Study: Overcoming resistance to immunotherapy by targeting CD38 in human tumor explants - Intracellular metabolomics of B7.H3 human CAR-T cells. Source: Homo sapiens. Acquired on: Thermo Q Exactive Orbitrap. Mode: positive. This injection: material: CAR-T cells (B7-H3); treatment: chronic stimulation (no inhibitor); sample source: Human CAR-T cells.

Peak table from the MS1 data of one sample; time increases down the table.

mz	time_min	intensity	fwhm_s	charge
277.082	2.52	4.1e5	23	-
203.055	2.52	3.4e5	14	-
185.045	2.52	2.9e5	13	-
265.112	2.52	2.8e5	17	-
209.081	2.52	2.2e5	15	-
98.071	2.54	2.2e6	8	-
126.103	2.54	1.7e6	5	-
111.092	2.54	1.6e6	5	-
137.082	2.54	1.1e6	5	-
128.118	2.54	1.1e6	8	-
119.082	2.54	1.1e6	8	-
153.114	2.54	9.0e5	7	-
87.092	2.54	7.8e5	14	-
128.082	2.54	6.7e5	5	-
255.062	2.54	6.7e5	22	1
317.075	2.54	5.3e5	15	-
144.077	2.54	3.3e5	10	-
178.109	2.54	3.3e5	6	-
222.040	2.56	1.2e6	16	1
285.108	2.56	5.0e5	26	-
182.082	2.58	1.7e6	14	-
138.092	2.58	9.0e5	13	-
148.061	2.58	3.0e5	9	-
213.124	2.58	2.3e5	44	-
127.050	2.61	1.7e6	13	-
183.113	2.61	5.9e5	38	-
175.087	2.61	5.5e5	12	-
113.035	2.61	5.1e5	10	-
243.107	2.61	3.4e5	13	-
157.072	2.61	3.2e5	17	-
351.167	2.61	3.1e5	38	-
127.039	2.61	2.4e5	15	-
167.093	2.61	2.4e5	17	-
245.077	2.61	2.2e5	14	-
194.093	2.63	1.4e6	21	1
153.066	2.63	1.2e6	22	-
194.081	2.63	9.7e5	23	-
182.045	2.63	7.2e5	22	-
139.051	2.63	7.1e5	38	-
271.043	2.63	5.9e5	13	-
260.077	2.63	3.5e5	34	-
299.088	2.63	3.4e5	46	-
198.096	2.63	3.1e5	19	-
190.144	2.63	3.0e5	23	-
185.056	2.63	2.7e5	15	-
280.093	2.63	2.7e5	41	-
249.061	2.63	2.3e5	8	-
286.104	2.63	2.3e5	19	-
116.017	2.65	7.5e5	12	-
89.060	2.67	1.5e6	14	-
133.086	2.67	5.9e5	13	-
230.066	2.67	4.0e5	16	-
173.079	2.69	2.2e6	13	-
110.024	2.69	2.2e6	14	1
228.048	2.69	2.1e6	16	1
197.129	2.69	1.1e6	17	-
130.087	2.69	1.0e6	16	-
229.071	2.69	9.3e5	14	-
184.085	2.69	5.2e5	18	-
258.109	2.69	2.8e5	14	-
223.093	2.69	2.6e5	16	-
298.112	2.69	2.4e5	37	-
268.129	2.71	1.3e6	41	-
228.087	2.71	7.8e5	28	-
283.093	2.71	4.9e5	23	-
112.076	2.71	3.3e5	31	-
105.045	2.71	2.3e5	15	-
146.045	2.75	1.1e6	9	-
198.077	2.75	6.2e5	23	-
290.114	2.75	3.3e5	14	-
167.089	2.75	3.0e5	16	-
125.060	2.75	2.2e5	14	-
214.071	2.77	1.7e6	68	-
228.098	2.77	8.6e5	15	-
206.139	2.77	8.2e5	15	-
157.170	2.77	7.3e5	44	-
256.082	2.77	6.4e5	16	-
187.061	2.77	6.3e5	16	-
205.098	2.77	5.0e5	15	-
271.093	2.77	4.0e5	47	-
327.067	2.77	3.3e5	11	-
167.074	2.77	2.8e5	6	-
297.108	2.79	1.7e6	30	-
295.140	2.79	2.7e5	78	-
101.071	2.81	1.8e6	11	-
131.082	2.81	5.7e5	12	-
102.066	2.81	5.5e5	6	-
250.092	2.81	4.6e5	18	-
144.113	2.81	3.4e5	13	-
210.076	2.81	2.8e5	26	-
140.034	2.81	2.4e5	26	-
266.114	2.83	9.9e5	55	-
107.061	2.83	8.7e5	42	-
189.091	2.83	3.5e5	14	-
176.056	2.83	3.0e5	15	-
155.101	2.83	2.5e5	16	-
307.093	2.85	5.3e5	21	-
199.108	2.85	5.2e5	22	-
292.029	2.85	3.4e5	13	-
157.050	2.85	3.2e5	23	-
